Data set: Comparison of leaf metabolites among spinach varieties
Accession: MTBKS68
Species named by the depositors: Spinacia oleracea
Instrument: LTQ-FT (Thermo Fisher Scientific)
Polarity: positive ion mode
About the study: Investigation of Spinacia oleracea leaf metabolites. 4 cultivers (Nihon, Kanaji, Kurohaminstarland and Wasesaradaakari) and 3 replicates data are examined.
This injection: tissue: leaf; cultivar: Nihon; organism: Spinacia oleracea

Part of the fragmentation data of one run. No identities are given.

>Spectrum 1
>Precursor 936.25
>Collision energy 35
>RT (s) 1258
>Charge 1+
mz | relative abundance
315.16 | 12
376.19 | 8
495.38 | 8
724.59 | 36
777.57 | 16
782.49 | 13
841.43 | 48
862.07 | 100
892.11 | 65
//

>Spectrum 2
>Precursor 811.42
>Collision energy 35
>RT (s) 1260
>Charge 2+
mz | relative abundance
666.26 | 16
680.19 | 54
680.88 | 18
722.98 | 17
728.06 | 8
736.73 | 100
737.47 | 35
788.50 | 25
793.26 | 6
793.98 | 6
995.36 | 4
1065.48 | 4
1066.51 | 10
1164.50 | 10
1165.53 | 19
1166.53 | 8
1221.48 | 5
1222.58 | 9
//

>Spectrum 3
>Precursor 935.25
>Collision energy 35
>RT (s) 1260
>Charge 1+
mz | relative abundance
400.38 | 100
577.52 | 65
620.73 | 70
873.21 | 94
902.85 | 55
//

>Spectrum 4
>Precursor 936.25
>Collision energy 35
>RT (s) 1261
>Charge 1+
mz | relative abundance
310.09 | 20
333.95 | 26
346.12 | 16
375.11 | 13
376.05 | 27
383.29 | 42
465.00 | 18
466.17 | 18
576.52 | 24
584.36 | 29
628.25 | 13
664.16 | 14
682.08 | 30
772.99 | 18
896.44 | 18
902.92 | 100
906.49 | 34
918.46 | 15
//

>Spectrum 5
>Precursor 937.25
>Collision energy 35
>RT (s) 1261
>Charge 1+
mz | relative abundance
354.16 | 20
355.10 | 33
375.23 | 60
376.37 | 55
443.13 | 44
465.57 | 84
466.39 | 35
467.53 | 15
493.10 | 45
547.41 | 41
588.28 | 59
656.38 | 39
729.29 | 55
870.19 | 70
883.59 | 100
909.23 | 28
919.08 | 55
//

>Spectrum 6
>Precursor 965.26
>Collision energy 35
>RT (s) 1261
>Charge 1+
mz | relative abundance
502.98 | 9
537.28 | 72
625.84 | 38
628.40 | 55
723.78 | 30
775.33 | 24
787.43 | 15
799.29 | 41
803.37 | 35
850.23 | 11
870.40 | 27
879.25 | 26
905.02 | 50
913.17 | 100
915.73 | 11
922.12 | 90
929.38 | 28
947.31 | 25
//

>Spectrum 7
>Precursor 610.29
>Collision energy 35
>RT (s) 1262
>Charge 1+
mz | relative abundance
195.09 | 17
196.20 | 6
236.19 | 7
365.14 | 10
366.26 | 14
367.63 | 4
368.27 | 8
369.32 | 9
397.19 | 69
398.31 | 100
436.34 | 11
437.29 | 8
448.18 | 72
449.18 | 95
577.35 | 8
578.36 | 31
592.28 | 4
593.25 | 4
//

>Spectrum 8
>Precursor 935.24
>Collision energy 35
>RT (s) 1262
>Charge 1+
mz | relative abundance
291.33 | 36
426.56 | 100
759.09 | 77
//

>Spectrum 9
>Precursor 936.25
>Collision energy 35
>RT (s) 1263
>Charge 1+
mz | relative abundance
291.15 | 19
308.89 | 7
315.34 | 30
332.79 | 85
375.06 | 41
409.00 | 7
447.27 | 30
465.34 | 46
466.10 | 59
476.26 | 21
496.07 | 19
746.99 | 23
854.82 | 47
898.51 | 100
902.87 | 71
//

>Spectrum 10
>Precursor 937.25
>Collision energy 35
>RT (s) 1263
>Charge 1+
mz | relative abundance
368.30 | 29
568.24 | 100
631.16 | 23
693.24 | 11
701.57 | 24
703.36 | 44
753.21 | 92
782.77 | 27
816.58 | 56
819.24 | 24
899.96 | 25
905.67 | 35
918.88 | 34
//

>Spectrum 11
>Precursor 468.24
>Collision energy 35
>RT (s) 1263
mz | relative abundance
217.29 | 2
235.15 | 11
252.91 | 7
253.52 | 2
270.85 | 3
283.15 | 1
288.42 | 4
289.06 | 100
338.18 | 3
339.16 | 5
357.03 | 4
401.48 | 2
427.15 | 2
438.28 | 4
448.61 | 2
449.39 | 1
450.43 | 56
459.21 | 1
//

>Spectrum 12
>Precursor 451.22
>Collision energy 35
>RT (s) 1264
mz | relative abundance
235.48 | 24
253.08 | 28
281.15 | 40
286.00 | 33
288.98 | 91
355.99 | 30
360.98 | 21
363.15 | 100
370.97 | 28
374.09 | 81
377.35 | 27
381.10 | 20
414.99 | 56
431.22 | 28
432.68 | 65
433.28 | 62
436.03 | 97
441.66 | 54
//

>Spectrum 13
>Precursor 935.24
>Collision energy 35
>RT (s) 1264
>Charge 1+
mz | relative abundance
283.19 | 6
313.28 | 22
317.03 | 13
374.95 | 18
400.45 | 14
408.66 | 7
428.23 | 13
467.67 | 8
502.00 | 7
582.19 | 8
667.21 | 20
675.94 | 18
819.71 | 30
825.87 | 35
865.28 | 6
866.42 | 24
902.05 | 100
906.69 | 53
//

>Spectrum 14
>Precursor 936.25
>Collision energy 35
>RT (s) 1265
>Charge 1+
mz | relative abundance
309.03 | 64
310.21 | 61
318.94 | 14
375.16 | 64
447.28 | 17
466.22 | 100
469.90 | 17
491.44 | 17
717.31 | 14
773.93 | 75
803.92 | 38
804.65 | 18
831.55 | 41
833.21 | 63
838.25 | 63
865.76 | 75
903.87 | 19
917.46 | 54
//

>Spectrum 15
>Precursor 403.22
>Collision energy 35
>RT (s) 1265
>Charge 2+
mz | relative abundance
146.30 | 2
156.14 | 2
168.19 | 4
186.20 | 2
196.12 | 3
214.18 | 7
296.66 | 9
297.35 | 2
319.17 | 2
332.19 | 3
380.16 | 2
380.93 | 1
394.37 | 100
447.21 | 5
592.24 | 29
593.36 | 9
650.27 | 4
668.25 | 1
//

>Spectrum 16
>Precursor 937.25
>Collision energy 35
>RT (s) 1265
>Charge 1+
mz | relative abundance
289.05 | 32
501.30 | 33
508.56 | 41
513.99 | 18
595.32 | 35
608.93 | 49
645.00 | 83
761.21 | 100
805.09 | 30
806.24 | 27
836.06 | 30
896.85 | 12
900.19 | 52
904.63 | 48
905.38 | 17
920.33 | 32
//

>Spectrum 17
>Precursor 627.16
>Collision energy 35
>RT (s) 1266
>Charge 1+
mz | relative abundance
318.06 | 2
333.03 | 100
375.20 | 2
413.51 | 3
414.20 | 3
441.10 | 1
464.88 | 3
477.24 | 3
478.29 | 1
487.03 | 2
494.90 | 16
536.62 | 1
537.69 | 1
593.19 | 2
608.22 | 8
609.35 | 4
614.09 | 1
//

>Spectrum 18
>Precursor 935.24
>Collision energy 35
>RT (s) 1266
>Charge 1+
mz | relative abundance
328.58 | 30
423.18 | 11
676.24 | 20
692.36 | 8
868.76 | 20
871.43 | 13
873.27 | 12
893.56 | 100
903.09 | 18
917.25 | 12
//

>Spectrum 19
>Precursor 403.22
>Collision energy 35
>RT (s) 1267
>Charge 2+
mz | relative abundance
146.21 | 2
156.16 | 1
168.23 | 4
186.10 | 2
196.17 | 4
214.18 | 5
296.79 | 14
319.22 | 2
332.23 | 2
380.54 | 2
385.35 | 1
394.35 | 100
447.16 | 5
592.25 | 31
593.19 | 11
650.26 | 3
651.35 | 1
668.40 | 1
//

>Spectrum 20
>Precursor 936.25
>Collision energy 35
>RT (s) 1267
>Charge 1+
mz | relative abundance
517.46 | 25
544.50 | 65
674.70 | 40
687.88 | 27
693.48 | 100
710.58 | 23
721.27 | 33
824.71 | 48
856.29 | 15
897.45 | 17
904.40 | 28
907.55 | 68
918.40 | 18
919.72 | 51
//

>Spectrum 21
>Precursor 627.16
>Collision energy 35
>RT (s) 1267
mz | relative abundance
318.24 | 4
333.13 | 100
355.48 | 2
375.22 | 4
413.16 | 3
414.45 | 9
415.12 | 4
422.44 | 3
463.45 | 4
465.19 | 6
487.89 | 4
494.94 | 9
513.51 | 4
561.26 | 3
606.75 | 4
609.02 | 21
611.69 | 4
617.23 | 2
//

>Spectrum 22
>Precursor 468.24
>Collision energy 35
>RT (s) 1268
mz | relative abundance
235.09 | 3
253.12 | 13
271.30 | 2
288.91 | 100
328.69 | 2
354.90 | 3
363.25 | 4
386.86 | 9
387.86 | 2
394.30 | 3
423.09 | 3
426.31 | 7
433.46 | 2
449.00 | 3
450.21 | 27
451.04 | 7
452.14 | 2
458.66 | 3
//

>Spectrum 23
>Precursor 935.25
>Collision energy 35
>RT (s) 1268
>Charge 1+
mz | relative abundance
352.29 | 31
461.47 | 69
562.04 | 16
594.14 | 10
644.34 | 39
692.24 | 27
713.78 | 32
776.43 | 11
798.41 | 24
891.28 | 100
916.92 | 97
//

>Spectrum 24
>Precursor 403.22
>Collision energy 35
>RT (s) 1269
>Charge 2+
mz | relative abundance
156.23 | 1
168.28 | 3
186.22 | 2
196.10 | 3
214.14 | 5
296.68 | 11
297.30 | 2
319.23 | 2
332.43 | 3
380.31 | 2
385.10 | 1
394.32 | 100
447.24 | 4
546.19 | 1
592.26 | 31
593.30 | 7
650.26 | 4
668.30 | 2
//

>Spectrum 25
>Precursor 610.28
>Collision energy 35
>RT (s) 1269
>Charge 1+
mz | relative abundance
174.23 | 4
195.17 | 15
196.19 | 5
236.25 | 8
365.22 | 7
366.18 | 11
368.19 | 6
369.22 | 10
397.26 | 58
398.31 | 86
436.23 | 9
437.23 | 12
448.24 | 52
449.28 | 100
577.57 | 5
578.40 | 33
592.14 | 4
593.37 | 5
//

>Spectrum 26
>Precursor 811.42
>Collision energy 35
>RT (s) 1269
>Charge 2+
mz | relative abundance
666.24 | 14
680.22 | 48
680.94 | 10
722.78 | 14
723.44 | 5
727.99 | 7
736.30 | 12
736.97 | 100
788.29 | 16
788.99 | 7
793.62 | 9
995.48 | 5
1066.49 | 8
1164.49 | 8
1165.53 | 15
1166.56 | 5
1221.75 | 5
1222.70 | 7
//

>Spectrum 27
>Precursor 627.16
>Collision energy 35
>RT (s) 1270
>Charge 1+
mz | relative abundance
279.06 | 12
333.09 | 100
414.20 | 10
451.21 | 7
464.91 | 14
477.08 | 14
495.03 | 14
521.74 | 7
546.08 | 54
561.22 | 21
586.49 | 16
594.88 | 14
597.60 | 11
604.94 | 10
609.04 | 67
610.07 | 11
614.97 | 12
617.31 | 7
//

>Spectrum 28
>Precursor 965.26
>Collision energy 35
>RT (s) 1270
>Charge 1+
mz | relative abundance
452.24 | 35
561.48 | 56
589.32 | 13
633.60 | 46
705.55 | 33
789.05 | 16
798.21 | 26
910.14 | 100
915.51 | 94
917.27 | 80
933.24 | 72
//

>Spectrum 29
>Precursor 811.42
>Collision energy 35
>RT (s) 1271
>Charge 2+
mz | relative abundance
666.15 | 11
680.22 | 46
680.94 | 12
722.71 | 10
723.42 | 7
727.81 | 6
736.31 | 15
736.98 | 100
737.91 | 5
788.56 | 19
793.66 | 9
995.43 | 4
1066.50 | 4
1164.57 | 8
1165.54 | 16
1166.54 | 6
1221.54 | 4
1222.51 | 8
//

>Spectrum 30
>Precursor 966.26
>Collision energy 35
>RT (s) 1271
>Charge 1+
mz | relative abundance
477.17 | 51
501.98 | 13
515.79 | 32
527.25 | 15
628.28 | 46
638.11 | 15
757.91 | 9
774.29 | 29
804.76 | 23
852.42 | 27
916.66 | 57
934.61 | 25
943.63 | 100
948.44 | 18
//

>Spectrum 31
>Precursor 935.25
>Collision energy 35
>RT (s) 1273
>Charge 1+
mz | relative abundance
387.06 | 40
487.31 | 10
599.38 | 17
676.68 | 41
692.14 | 35
740.38 | 72
772.93 | 28
859.31 | 96
895.62 | 100
//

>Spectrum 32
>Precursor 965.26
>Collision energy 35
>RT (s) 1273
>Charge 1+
mz | relative abundance
359.08 | 45
529.25 | 41
651.89 | 80
665.87 | 30
688.56 | 59
829.57 | 73
897.33 | 22
951.55 | 100
//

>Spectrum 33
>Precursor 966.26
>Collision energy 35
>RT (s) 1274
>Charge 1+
mz | relative abundance
286.28 | 29
317.18 | 28
351.11 | 29
452.94 | 41
466.13 | 100
576.52 | 24
623.34 | 59
627.97 | 81
635.33 | 98
642.08 | 24
766.50 | 29
772.55 | 54
833.37 | 55
904.75 | 65
911.13 | 58
916.57 | 64
948.20 | 51
952.78 | 29
//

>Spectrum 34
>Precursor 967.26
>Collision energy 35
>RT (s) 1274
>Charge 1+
mz | relative abundance
339.33 | 3
345.31 | 2
351.29 | 5
388.31 | 4
406.74 | 13
465.59 | 3
539.79 | 11
632.35 | 4
635.91 | 13
666.50 | 8
805.22 | 100
809.29 | 8
881.37 | 7
893.20 | 16
898.43 | 20
929.98 | 35
935.60 | 30
949.23 | 21
//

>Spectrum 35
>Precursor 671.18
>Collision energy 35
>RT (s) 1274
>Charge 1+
mz | relative abundance
332.10 | 4
347.08 | 100
389.13 | 1
491.04 | 2
508.38 | 1
508.98 | 7
//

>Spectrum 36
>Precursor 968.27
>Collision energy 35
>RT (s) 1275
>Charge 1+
mz | relative abundance
339.10 | 10
468.20 | 60
542.16 | 52
592.46 | 59
598.29 | 63
669.18 | 44
802.04 | 68
805.32 | 14
806.27 | 100
839.61 | 26
892.48 | 48
900.14 | 57
904.17 | 22
936.35 | 10
941.07 | 69
//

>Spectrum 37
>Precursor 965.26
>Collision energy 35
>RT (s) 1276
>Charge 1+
mz | relative abundance
525.15 | 21
905.12 | 4
908.95 | 100
929.63 | 5
//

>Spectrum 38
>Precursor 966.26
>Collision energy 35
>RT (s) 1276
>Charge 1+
mz | relative abundance
316.76 | 5
318.11 | 11
334.11 | 24
375.21 | 52
465.36 | 22
466.21 | 73
500.96 | 8
634.26 | 34
635.16 | 54
645.46 | 64
660.31 | 14
786.12 | 42
841.44 | 50
922.50 | 8
929.73 | 100
934.29 | 48
948.15 | 22
949.15 | 17
//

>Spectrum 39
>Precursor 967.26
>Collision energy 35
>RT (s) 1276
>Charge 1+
mz | relative abundance
332.24 | 7
333.32 | 21
413.08 | 7
465.21 | 8
466.20 | 17
495.43 | 9
592.39 | 31
628.27 | 19
629.52 | 15
635.30 | 24
662.62 | 7
739.07 | 41
805.36 | 100
846.13 | 17
906.27 | 52
923.52 | 22
935.33 | 28
//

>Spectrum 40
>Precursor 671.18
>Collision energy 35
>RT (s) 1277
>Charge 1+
mz | relative abundance
332.07 | 5
347.14 | 100
389.07 | 1
490.98 | 2
508.97 | 6
//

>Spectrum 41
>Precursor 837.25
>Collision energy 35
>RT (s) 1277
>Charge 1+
mz | relative abundance
332.05 | 2
333.17 | 3
339.05 | 6
347.18 | 9
436.14 | 3
489.23 | 2
498.22 | 6
502.10 | 14
502.80 | 2
605.04 | 21
662.18 | 4
664.04 | 10
671.11 | 100
671.73 | 5
675.03 | 9
709.00 | 25
710.15 | 2
771.20 | 8
//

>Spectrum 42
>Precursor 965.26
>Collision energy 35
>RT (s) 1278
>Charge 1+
mz | relative abundance
580.30 | 15
638.78 | 28
656.01 | 32
719.28 | 23
802.67 | 34
818.53 | 13
937.30 | 60
940.36 | 100
941.19 | 82
947.56 | 9
//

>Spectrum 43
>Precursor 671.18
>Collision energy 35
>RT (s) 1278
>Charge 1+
mz | relative abundance
332.20 | 4
347.09 | 100
389.14 | 1
491.00 | 2
508.91 | 7
//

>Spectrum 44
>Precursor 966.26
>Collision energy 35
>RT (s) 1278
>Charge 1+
mz | relative abundance
332.35 | 21
339.04 | 19
356.74 | 26
364.93 | 32
429.35 | 9
465.87 | 32
507.45 | 7
628.08 | 8
635.19 | 36
675.61 | 10
771.29 | 16
772.41 | 11
804.32 | 24
816.11 | 9
844.54 | 6
845.26 | 15
933.03 | 6
940.91 | 100
//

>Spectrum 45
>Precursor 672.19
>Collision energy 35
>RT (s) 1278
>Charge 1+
mz | relative abundance
332.09 | 4
333.14 | 3
347.07 | 73
348.18 | 100
389.13 | 1
390.11 | 3
491.57 | 1
492.31 | 2
508.88 | 2
509.94 | 10
//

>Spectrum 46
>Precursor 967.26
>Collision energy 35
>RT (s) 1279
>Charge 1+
mz | relative abundance
300.97 | 6
339.96 | 8
362.92 | 8
446.18 | 5
563.57 | 5
591.90 | 13
650.08 | 28
664.04 | 14
674.28 | 5
748.48 | 20
788.36 | 5
800.65 | 9
804.99 | 47
805.59 | 100
887.79 | 11
890.97 | 19
925.60 | 31
930.76 | 5
//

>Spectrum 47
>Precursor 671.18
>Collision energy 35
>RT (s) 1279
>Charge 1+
mz | relative abundance
332.11 | 5
347.07 | 100
389.13 | 1
491.09 | 2
509.06 | 6
//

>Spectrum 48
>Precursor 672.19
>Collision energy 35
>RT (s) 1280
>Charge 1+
mz | relative abundance
332.14 | 6
333.19 | 3
347.12 | 79
348.08 | 100
390.18 | 1
490.92 | 2
492.02 | 3
508.98 | 4
510.02 | 9
//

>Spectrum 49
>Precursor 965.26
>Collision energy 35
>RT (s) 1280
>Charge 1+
mz | relative abundance
740.48 | 23
803.07 | 19
839.57 | 29
840.36 | 20
842.26 | 10
846.52 | 16
886.80 | 40
889.43 | 62
892.41 | 38
903.46 | 40
905.20 | 17
909.05 | 9
911.56 | 12
914.55 | 43
920.13 | 60
932.83 | 100
933.65 | 68
942.95 | 68
//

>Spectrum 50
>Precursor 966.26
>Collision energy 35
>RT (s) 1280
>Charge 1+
mz | relative abundance
340.15 | 15
487.15 | 15
528.17 | 26
609.28 | 14
670.33 | 16
740.44 | 15
772.05 | 18
804.14 | 21
852.82 | 33
897.82 | 28
916.27 | 15
919.72 | 80
920.53 | 100
923.06 | 58
925.05 | 20
932.88 | 67
938.13 | 73
948.72 | 29
//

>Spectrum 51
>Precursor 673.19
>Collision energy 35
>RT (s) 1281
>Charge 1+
mz | relative abundance
332.25 | 1
333.24 | 6
347.16 | 94
348.13 | 66
349.21 | 100
389.03 | 1
390.19 | 1
391.19 | 3
490.97 | 1
493.06 | 4
508.85 | 5
509.94 | 5
510.96 | 9
655.16 | 2
//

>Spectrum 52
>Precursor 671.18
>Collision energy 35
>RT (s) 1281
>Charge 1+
mz | relative abundance
332.13 | 4
347.06 | 100
389.21 | 2
491.22 | 2
508.89 | 6
//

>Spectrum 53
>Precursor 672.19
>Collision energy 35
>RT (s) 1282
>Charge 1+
mz | relative abundance
332.23 | 5
333.07 | 5
347.10 | 65
348.12 | 100
389.37 | 1
390.13 | 2
492.18 | 2
508.74 | 3
509.96 | 10
//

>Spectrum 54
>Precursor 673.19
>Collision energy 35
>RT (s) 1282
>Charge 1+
mz | relative abundance
332.17 | 4
333.19 | 3
334.16 | 3
347.08 | 80
348.08 | 76
349.15 | 100
388.82 | 1
391.23 | 2
441.52 | 1
491.95 | 2
493.17 | 2
508.92 | 3
510.63 | 12
511.37 | 5
//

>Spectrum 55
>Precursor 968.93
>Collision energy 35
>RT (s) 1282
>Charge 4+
mz | relative abundance
903.88 | 43
908.48 | 41
923.74 | 33
928.51 | 40
932.26 | 47
936.63 | 43
949.33 | 56
951.76 | 58
953.61 | 100
956.10 | 46
1210.88 | 35
1225.67 | 32
1237.00 | 47
1240.84 | 34
1242.68 | 32
1243.36 | 81
1247.84 | 44
1253.70 | 41
//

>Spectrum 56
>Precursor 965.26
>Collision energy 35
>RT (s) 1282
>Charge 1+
mz | relative abundance
450.45 | 32
742.49 | 15
839.79 | 13
855.17 | 26
877.48 | 43
898.32 | 40
904.42 | 61
909.41 | 33
915.53 | 65
916.65 | 15
920.18 | 100
928.43 | 25
931.02 | 33
937.17 | 93
939.36 | 60
946.75 | 85
947.96 | 63
949.33 | 62
//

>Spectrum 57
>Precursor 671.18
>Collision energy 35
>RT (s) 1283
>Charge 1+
mz | relative abundance
332.04 | 4
347.15 | 100
491.07 | 2
508.97 | 6
//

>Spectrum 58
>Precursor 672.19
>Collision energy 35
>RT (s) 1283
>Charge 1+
mz | relative abundance
332.20 | 4
333.10 | 3
347.11 | 78
348.14 | 100
389.24 | 1
390.14 | 2
491.47 | 2
492.20 | 3
509.13 | 5
510.10 | 9
//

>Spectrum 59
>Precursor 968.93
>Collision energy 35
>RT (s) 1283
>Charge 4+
mz | relative abundance
908.30 | 57
932.27 | 91
933.48 | 50
936.96 | 52
940.37 | 68
941.18 | 42
948.95 | 40
951.72 | 59
953.47 | 100
1184.20 | 50
1191.62 | 48
1194.94 | 41
1210.79 | 92
1240.80 | 42
1243.68 | 85
1247.76 | 53
1248.61 | 41
1253.86 | 48
//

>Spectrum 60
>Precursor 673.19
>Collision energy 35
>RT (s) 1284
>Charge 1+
mz | relative abundance
332.10 | 4
333.08 | 4
334.16 | 2
347.13 | 92
348.15 | 73
349.21 | 100
389.55 | 3
391.12 | 3
492.95 | 4
497.27 | 2
508.88 | 1
510.10 | 4
511.12 | 9
//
